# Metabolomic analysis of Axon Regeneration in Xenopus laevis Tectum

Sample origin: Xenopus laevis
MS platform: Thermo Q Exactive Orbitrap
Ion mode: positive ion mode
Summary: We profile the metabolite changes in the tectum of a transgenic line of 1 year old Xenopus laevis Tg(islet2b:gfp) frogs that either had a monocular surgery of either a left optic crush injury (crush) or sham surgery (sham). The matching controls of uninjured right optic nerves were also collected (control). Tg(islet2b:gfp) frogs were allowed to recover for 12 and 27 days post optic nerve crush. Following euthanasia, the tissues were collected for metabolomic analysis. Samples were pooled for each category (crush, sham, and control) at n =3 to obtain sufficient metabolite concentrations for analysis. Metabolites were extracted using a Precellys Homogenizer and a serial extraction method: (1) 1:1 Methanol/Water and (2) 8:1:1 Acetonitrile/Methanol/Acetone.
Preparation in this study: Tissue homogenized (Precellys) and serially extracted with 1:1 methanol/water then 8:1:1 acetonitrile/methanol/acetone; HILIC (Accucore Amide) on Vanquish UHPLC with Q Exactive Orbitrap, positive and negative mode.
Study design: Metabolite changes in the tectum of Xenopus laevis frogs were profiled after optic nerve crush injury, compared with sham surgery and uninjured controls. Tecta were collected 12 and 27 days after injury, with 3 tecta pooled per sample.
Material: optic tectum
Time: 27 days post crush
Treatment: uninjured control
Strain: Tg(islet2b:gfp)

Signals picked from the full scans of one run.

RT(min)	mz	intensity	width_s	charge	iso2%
1.25	348.3247	1.2e6	4	-	-
1.25	100.1122	1.2e6	4	-	-
1.25	664.4606	1.2e6	4	1	-
1.25	240.1797	1.2e6	4	-	-
1.25	421.3157	1.1e6	4	-	-
1.25	141.1382	1.1e6	4	-	-
1.25	106.0457	1.1e6	4	-	-
1.25	641.3639	1.1e6	4	-	-
1.25	195.1221	1.1e6	4	-	-
1.25	111.0917	1.1e6	4	-	-
1.25	675.3249	1.1e6	4	-	-
1.25	208.1172	1.0e6	4	-	-
1.25	130.1587	1.0e6	4	-	-
1.25	242.2833	1.0e6	4	-	-
1.25	453.2079	1.0e6	4	-	-
1.25	81.9882	9.9e5	4	-	-
1.25	233.0778	9.7e5	4	-	-
1.25	509.2857	9.6e5	4	-	-
1.25	478.2911	9.4e5	4	-	-
1.25	393.2843	9.3e5	4	-	-
1.25	437.2341	9.0e5	4	-	-
1.25	196.2053	9.0e5	4	1	-
1.25	172.1690	8.7e5	4	-	-
1.25	302.2832	8.7e5	4	-	-
1.25	251.1843	8.7e5	4	-	-
1.25	527.2728	8.6e5	4	-	-
1.25	685.3898	8.5e5	4	1	-
1.25	173.1068	8.5e5	4	-	-
1.25	371.0908	8.5e5	4	-	-
1.25	313.3200	8.4e5	4	-	-
1.25	330.3143	8.3e5	4	-	-
1.25	537.3377	8.2e5	4	-	-
1.25	328.2317	8.1e5	4	-	-
1.25	91.0544	7.9e5	4	-	-
1.25	708.4867	7.8e5	4	1	-
1.25	215.1247	7.8e5	4	-	-
1.25	338.2595	7.7e5	4	-	-
1.25	182.1897	7.7e5	4	-	-
1.25	228.2315	7.3e5	4	-	-
1.25	366.2907	7.2e5	4	-	-
1.25	268.2107	7.0e5	4	-	-
1.25	449.2855	6.9e5	4	-	-
1.25	186.1846	6.8e5	4	-	-
1.25	313.1973	6.6e5	4	-	-
1.25	520.3309	6.5e5	4	-	-
1.25	270.3144	6.5e5	4	-	-
1.25	239.1480	6.4e5	4	-	-
1.25	108.0808	6.3e5	5	-	-
1.25	368.4237	6.2e5	4	-	-
1.25	742.4478	6.1e5	4	-	-
1.25	180.0583	6.1e5	5	-	-
1.25	285.2890	6.0e5	4	-	-
1.25	94.0654	6.0e5	7	-	-
1.25	589.2695	5.8e5	4	-	-
1.25	90.9769	5.6e5	5	-	-
1.25	258.2781	5.6e5	4	-	-
1.25	499.2205	5.4e5	4	-	-
1.25	242.2469	5.1e5	4	-	-
1.25	173.0779	5.0e5	4	-	-
1.25	101.1075	4.9e5	5	-	-
1.25	472.3615	4.8e5	4	-	-
1.25	87.0920	4.8e5	4	-	-
1.25	271.2735	4.6e5	4	-	-
1.25	97.0762	4.6e5	5	-	-
1.25	71.0820	4.4e5	4	-	-
1.25	481.2601	4.2e5	4	-	-
1.25	482.4032	4.1e5	4	-	-
1.25	372.2578	4.0e5	4	-	-
1.25	122.0963	3.9e5	4	-	-
1.25	460.2671	3.8e5	4	1	-
1.25	526.4294	3.8e5	8	-	-
1.25	155.1440	3.8e5	4	-	-
1.25	564.3568	3.8e5	4	1	-
1.25	368.2878	3.5e5	9	-	-
1.25	720.3541	3.5e5	6	-	-
1.25	786.4732	3.4e5	4	1	-
1.25	439.2205	3.4e5	4	-	-
1.25	752.5133	3.4e5	4	1	-
1.25	179.0631	3.4e5	8	-	-
1.25	222.1692	3.3e5	4	-	-
1.25	659.3506	3.1e5	4	-	-
1.25	74.0718	3.0e5	7	-	-
1.25	516.3874	3.0e5	5	-	-
1.25	250.2004	3.0e5	4	-	-
1.25	326.2522	2.9e5	4	-	-
1.25	483.1637	2.9e5	4	-	-
1.25	85.0764	2.8e5	10	-	-
1.25	614.4816	2.8e5	4	-	-
1.25	796.5390	2.7e5	4	-	-
1.25	480.2882	2.4e5	5	-	-
1.25	506.3228	2.2e5	4	-	-
1.25	744.4437	2.1e5	4	-	-
1.25	115.1229	2.0e5	4	-	-
1.25	570.4557	1.9e5	4	1	-
1.25	454.3721	1.9e5	5	-	-
1.25	542.4242	1.8e5	4	-	-
1.25	90.0916	1.8e5	7	-	-
1.25	616.3279	1.8e5	6	-	-
1.25	498.3982	1.8e5	4	-	-
1.25	159.1123	1.8e5	4	-	-
1.25	206.1015	1.7e5	4	-	-
1.25	416.2836	1.7e5	4	-	-
1.25	600.4657	1.7e5	5	-	-
1.25	210.1329	1.6e5	4	-	-
1.25	230.2470	1.6e5	4	-	-
1.25	507.3261	1.6e5	5	-	-
1.25	468.3879	1.5e5	4	-	-
1.32	527.2727	1.5e6	4	1	33
1.32	664.4605	1.5e6	4	1	-
1.32	87.0920	1.5e6	4	-	-
1.32	239.1480	1.5e6	4	-	-
1.32	449.2856	1.4e6	3	1	-
1.32	328.2316	1.4e6	4	1	-
1.32	196.2053	1.4e6	4	-	-
1.32	285.3270	1.4e6	5	-	-
1.32	719.3508	1.4e6	5	1	29
1.32	368.4236	1.4e6	4	1	-
1.32	100.1122	1.4e6	4	-	-
1.32	483.2466	1.3e6	5	-	-
1.32	302.2832	1.3e6	4	-	-
1.32	81.0451	1.3e6	4	-	-
1.32	158.1534	1.3e6	5	-	-
1.32	366.2907	1.3e6	3	1	-
1.32	123.0789	1.3e6	4	-	-
1.32	119.1177	1.3e6	5	-	-
1.32	478.2913	1.3e6	4	1	43
1.32	186.1846	1.3e6	4	-	-
1.32	308.2420	1.2e6	5	-	-
1.32	280.2989	1.2e6	5	-	-
1.32	342.3353	1.2e6	5	-	-
1.32	240.1796	1.2e6	4	-	-
1.32	338.2594	1.2e6	4	-	-
1.32	537.3377	1.1e6	4	1	-
1.32	313.3200	1.1e6	4	1	-
1.32	228.2314	1.1e6	3	-	-
1.32	465.2595	1.1e6	5	-	-
1.32	121.0161	1.1e6	5	-	-
1.32	132.0029	1.1e6	4	-	-
1.32	437.2341	1.1e6	4	-	-
1.32	371.0909	1.1e6	4	-	-
1.32	268.2107	1.1e6	4	-	-
1.32	91.0544	1.0e6	4	-	-
1.32	374.3402	1.0e6	5	-	-
1.32	520.3309	1.0e6	4	1	-
1.32	393.2844	1.0e6	4	1	-
1.32	254.2832	1.0e6	5	-	-
1.32	251.1844	1.0e6	4	-	-
1.32	146.9799	9.9e5	5	-	-
1.32	708.4869	9.9e5	4	1	-
1.32	499.2204	9.9e5	4	-	-
1.32	581.3638	9.7e5	5	1	-
1.32	215.1247	9.6e5	3	-	-
1.32	84.0641	9.4e5	4	-	-
1.32	272.2937	9.2e5	5	-	-
1.32	434.2651	9.2e5	5	-	-
1.32	200.2003	9.1e5	5	-	-
1.32	312.3613	9.1e5	5	-	-
1.32	763.3768	9.0e5	5	-	-
1.32	742.4474	9.0e5	4	1	35
1.32	387.0856	8.8e5	5	-	-
1.32	182.1898	8.8e5	4	-	-
1.32	160.1327	8.8e5	5	-	-
1.32	121.9742	8.7e5	8	-	-
1.32	571.2986	8.7e5	5	1	34
1.32	114.1276	8.6e5	5	-	-
1.32	270.3144	8.5e5	4	-	-
1.32	208.1172	8.5e5	3	-	-
1.32	449.3468	8.4e5	5	-	-
1.32	144.1379	8.3e5	5	-	-
1.32	615.3246	8.3e5	5	-	-
1.32	242.2468	8.2e5	4	-	-
1.32	625.3899	8.1e5	5	-	-
1.32	752.5129	8.0e5	4	-	-
1.32	541.2600	7.9e5	5	-	-
1.32	258.2780	7.8e5	4	-	-
1.32	328.3197	7.7e5	5	-	-
1.32	729.4161	7.5e5	7	1	-
1.32	472.3615	7.4e5	4	-	-
1.32	155.1440	7.4e5	4	-	-
1.32	405.2596	7.3e5	5	-	-
1.32	299.3053	7.2e5	5	-	-
1.32	173.1068	7.2e5	4	-	-
1.32	71.0820	7.1e5	4	-	-
1.32	564.3569	7.1e5	4	-	-
1.32	372.2576	7.0e5	4	-	-
1.32	342.1006	7.0e5	5	-	-
1.32	188.1639	7.0e5	5	-	-
1.32	400.3043	6.9e5	5	-	-
1.32	271.2735	6.8e5	4	-	-
1.32	214.2158	6.8e5	5	-	-
1.32	439.2205	6.8e5	4	-	-
1.32	255.1557	6.8e5	5	-	-
1.32	183.1487	6.7e5	7	-	-
1.32	481.2603	6.7e5	4	-	-
1.32	294.2782	6.7e5	7	-	-
1.32	285.2891	6.3e5	4	-	-
1.32	127.1227	6.2e5	5	-	-
1.32	129.1383	6.0e5	5	-	-
1.32	303.1404	6.0e5	6	-	-
1.32	405.0518	5.9e5	5	-	-
1.32	81.9882	5.9e5	4	-	-
1.32	296.2422	5.8e5	5	-	-
1.32	116.1433	5.7e5	5	-	-
1.32	122.0962	5.6e5	4	-	-
1.32	165.1381	5.5e5	7	-	-
1.32	786.4737	5.5e5	4	-	-
1.32	173.0779	5.5e5	3	-	-
1.32	202.1795	5.3e5	7	-	-
1.32	773.4417	5.3e5	8	-	-
1.32	659.3505	5.2e5	4	1	-
1.32	495.0887	5.1e5	5	-	-
1.32	455.1944	5.0e5	7	-	-
1.32	310.2727	5.0e5	7	-	-
1.32	669.4155	4.9e5	5	-	-
1.32	506.3225	4.9e5	4	-	-
1.32	482.4031	4.9e5	4	-	-
1.32	425.2855	4.9e5	7	-	-
1.32	126.0911	4.9e5	8	-	-
1.32	398.2399	4.8e5	7	-	-
1.32	428.3354	4.7e5	5	-	-
1.32	117.1022	4.7e5	5	-	-
1.32	240.9662	4.7e5	5	-	-
1.32	150.1272	4.7e5	5	-	-
1.32	340.3561	4.6e5	7	-	-
1.32	414.2137	4.6e5	6	-	-
1.32	155.1538	4.5e5	5	-	-
1.32	301.0740	4.5e5	7	-	-
1.32	585.2861	4.5e5	7	-	-
1.32	316.3198	4.3e5	7	-	-
1.32	289.1399	4.3e5	5	-	-
1.32	141.1017	4.3e5	6	-	-
1.32	195.1485	4.3e5	5	-	-
1.32	485.2435	4.3e5	4	-	-
1.32	334.2857	4.2e5	7	-	-
1.32	703.3768	4.2e5	5	-	-
1.32	347.1662	4.1e5	8	-	-
1.32	807.4027	4.1e5	8	-	-
1.32	550.3487	4.1e5	5	-	-
1.32	391.1918	4.1e5	5	-	-
1.32	222.1691	4.0e5	4	-	-
1.32	501.2177	4.0e5	5	-	-
1.32	148.0963	4.0e5	5	-	-
1.32	169.1694	3.9e5	7	-	-
1.32	460.2674	3.9e5	4	-	-
1.32	340.2567	3.9e5	5	-	-
1.32	389.2495	3.9e5	5	-	-
1.32	386.2370	3.8e5	5	-	-
1.32	115.1229	3.7e5	4	-	-
1.32	276.2679	3.7e5	5	-	-
1.32	796.5381	3.7e5	4	-	-
1.32	283.1741	3.7e5	5	-	-
1.32	340.3924	3.6e5	5	-	-
1.32	130.1224	3.6e5	7	-	-
1.32	570.4553	3.6e5	4	-	-
1.32	659.5807	3.6e5	6	-	-
1.32	268.2625	3.5e5	8	-	-
1.32	479.0937	3.5e5	5	-	-
1.32	525.2864	3.5e5	4	-	-
1.32	104.1048	3.5e5	9	-	-
1.32	438.3771	3.5e5	5	-	-
1.32	120.0806	3.4e5	6	-	-
1.32	250.2005	3.4e5	4	-	-
1.32	376.3559	3.4e5	5	-	-
1.32	128.1431	3.3e5	10	-	-
1.32	708.5076	3.3e5	5	-	-
1.32	340.3199	3.3e5	9	-	-
1.32	326.2525	3.3e5	4	-	-
1.32	479.3573	3.3e5	7	-	-
1.32	462.2961	3.3e5	5	-	-
1.32	342.2110	3.3e5	5	-	-
1.32	468.3877	3.3e5	4	-	-
1.32	511.0835	3.2e5	7	-	-
1.32	181.1329	3.2e5	5	-	-
1.32	421.2333	3.2e5	7	-	-
1.32	156.0415	3.2e5	5	-	-
1.32	336.2725	3.1e5	5	-	-
1.32	443.3328	3.1e5	7	-	-
1.32	226.9507	3.0e5	8	-	-
1.32	512.4137	3.0e5	5	-	-
1.32	140.0678	3.0e5	7	-	-
1.32	608.3825	2.9e5	8	-	-
1.32	212.2001	2.9e5	7	-	-
1.32	416.2837	2.9e5	4	-	-
1.32	104.1041	2.9e5	10	-	-
1.32	230.2470	2.9e5	4	-	-
1.32	244.2263	2.8e5	7	-	-
1.32	394.3512	2.8e5	5	-	-
1.32	91.0535	2.7e5	5	-	-
1.32	280.1898	2.7e5	5	-	-
1.32	252.1432	2.7e5	5	-	-
1.32	200.2365	2.6e5	8	-	-
1.32	560.4136	2.6e5	5	-	-
1.32	556.4395	2.6e5	8	-	-
1.32	477.3416	2.4e5	8	-	-
1.32	483.1632	2.4e5	4	-	-
1.32	424.3616	2.4e5	10	-	-
1.32	594.3742	2.4e5	5	-	-
1.32	830.4989	2.4e5	4	-	-
1.32	436.2623	2.4e5	9	-	-
1.32	498.3981	2.3e5	4	-	-
1.32	644.4918	2.2e5	7	-	-
1.32	155.1174	2.2e5	7	-	-
1.46	86.0966	1.4e6	4	-	-
1.49	576.4082	1.5e6	4	1	7
1.49	233.2003	1.5e6	4	1	-
1.49	620.4343	1.5e6	4	1	6
1.49	566.3431	1.5e6	4	1	26
1.49	346.3089	1.4e6	4	1	-
1.49	87.1001	1.4e6	4	-	-
1.49	610.3692	1.4e6	4	1	33
1.49	69.0452	1.3e6	5	-	-
1.49	217.1038	1.3e6	4	1	-
1.49	432.2785	1.3e6	4	1	-
1.49	87.0919	1.3e6	4	-	-
1.49	352.1809	1.2e6	4	1	-
1.49	324.1498	1.2e6	4	1	-
1.49	488.3561	1.2e6	4	1	-
1.49	273.1660	1.2e6	4	1	-
1.49	654.3951	1.1e6	4	1	18
1.49	125.1070	1.1e6	4	1	-
1.49	365.1556	1.1e6	4	1	-
1.49	522.3172	1.1e6	4	1	20
1.49	296.2935	9.7e5	5	-	-
1.49	631.2982	9.6e5	4	1	31
1.49	318.2778	9.5e5	4	1	-
1.49	121.0160	9.5e5	5	-	-
1.49	597.3374	9.5e5	4	1	-
1.49	349.1817	9.4e5	4	1	-
1.49	409.1817	9.3e5	4	-	-
1.49	81.0451	9.3e5	4	-	-
1.49	228.2677	9.1e5	4	-	-
1.49	205.0786	9.1e5	4	-	-
1.49	553.3113	9.0e5	4	1	-
1.49	102.1278	9.0e5	4	-	-
1.49	698.4213	8.9e5	4	1	26
1.49	321.1296	8.8e5	4	-	-
1.49	326.3767	8.8e5	4	1	-
1.49	139.1225	8.7e5	4	-	-
1.49	587.2724	8.6e5	4	-	-
1.49	476.3046	8.5e5	4	1	-
1.49	103.0948	8.3e5	5	-	-
1.49	444.3300	7.9e5	4	1	-
1.49	123.0789	7.8e5	4	-	-
1.49	277.1037	7.8e5	5	-	-
1.49	118.0861	7.8e5	4	-	-
1.49	312.2883	7.7e5	4	-	-
1.49	106.0457	7.7e5	5	-	-
1.49	664.4602	7.3e5	4	1	-
1.49	478.2910	7.3e5	4	1	29
1.49	543.2461	7.1e5	4	1	38
1.49	641.3633	7.0e5	4	1	-
1.49	493.3115	6.9e5	4	1	-
1.49	203.1746	6.7e5	5	-	-
1.49	675.3244	6.7e5	6	1	-
1.49	328.2316	6.6e5	4	1	-
1.49	133.0756	6.6e5	4	-	-
1.49	277.1129	6.5e5	4	1	-
1.49	453.2077	6.5e5	5	-	-
1.49	118.1225	6.4e5	4	-	-
1.49	337.1449	6.4e5	4	1	-
1.49	111.0916	6.3e5	4	-	-
1.49	314.3039	6.3e5	4	1	-
1.49	393.2077	6.3e5	4	1	-
1.49	100.1122	6.1e5	4	-	-
1.49	153.1381	6.1e5	4	-	-
1.49	348.3245	6.0e5	5	1	-
1.49	509.2854	5.9e5	6	-	-
1.49	719.3503	5.9e5	5	-	-
1.49	685.3896	5.8e5	5	1	-
1.49	270.2780	5.6e5	4	-	-
1.49	368.4235	5.3e5	4	1	-
1.49	449.2854	5.2e5	4	1	-
1.49	102.0551	5.1e5	6	-	-
1.49	537.3374	5.1e5	4	1	-
1.49	527.2725	4.9e5	4	1	35
1.49	212.1484	4.9e5	4	-	-
1.49	132.1015	4.9e5	5	-	-
1.49	520.3306	4.9e5	4	1	-
1.49	330.3140	4.8e5	6	-	-
1.49	331.2076	4.8e5	4	-	-
1.49	366.2906	4.6e5	4	1	-
1.49	116.1069	4.6e5	4	-	-
1.49	130.1587	4.6e5	4	-	-
1.49	242.2832	4.5e5	4	-	-
1.49	141.1381	4.5e5	4	-	-
1.49	708.4864	4.5e5	4	1	-
1.49	497.2337	4.4e5	6	-	-
1.49	81.9882	4.4e5	6	-	-
1.49	313.3199	4.4e5	4	-	-
1.49	302.2828	4.3e5	6	1	-
1.49	313.1972	4.3e5	4	-	-
1.49	84.0641	4.2e5	5	-	-
1.49	196.2053	4.0e5	4	-	-
1.49	437.2339	4.0e5	4	-	-
1.49	233.0776	4.0e5	4	-	-
1.49	742.4471	4.0e5	4	1	28
1.49	483.2463	3.9e5	4	-	-
1.49	421.3154	3.8e5	5	-	-
1.49	571.2984	3.8e5	5	1	25
1.49	239.1479	3.8e5	4	-	-
